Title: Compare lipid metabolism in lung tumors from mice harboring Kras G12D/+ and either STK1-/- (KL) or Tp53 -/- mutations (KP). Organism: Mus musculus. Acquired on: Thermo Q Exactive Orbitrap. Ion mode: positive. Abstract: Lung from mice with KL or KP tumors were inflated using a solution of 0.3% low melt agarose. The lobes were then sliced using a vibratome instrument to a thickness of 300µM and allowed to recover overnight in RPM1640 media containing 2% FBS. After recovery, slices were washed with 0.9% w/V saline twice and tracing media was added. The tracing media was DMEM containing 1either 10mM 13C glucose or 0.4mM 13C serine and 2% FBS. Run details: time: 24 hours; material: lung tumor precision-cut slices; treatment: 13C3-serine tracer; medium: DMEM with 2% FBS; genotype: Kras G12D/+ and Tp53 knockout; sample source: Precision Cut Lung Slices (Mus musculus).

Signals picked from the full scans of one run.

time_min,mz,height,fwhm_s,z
17.37,896.761,1.8e7,17,-
17.37,952.735,1.2e7,16,1
17.38,897.765,1.1e8,16,1
17.40,926.809,1.3e7,28,1
17.43,894.755,7.3e7,17,1
17.44,794.724,6.8e7,28,1
17.50,928.833,1.3e7,24,-
17.51,997.796,1.0e7,28,-
17.51,884.808,1.1e7,23,-
17.54,929.837,8.6e6,27,-
17.55,949.805,1.7e7,14,1
17.58,948.802,2.0e7,13,-
17.64,930.791,1.3e7,14,1
17.64,900.802,2.1e7,14,1
17.68,923.781,9.7e7,12,1
17.68,920.771,6.0e7,13,1
17.68,847.749,1.1e7,12,1
17.68,823.749,9.3e6,14,-
17.69,928.736,9.1e6,13,1
18.03,790.561,1.4e7,18,1
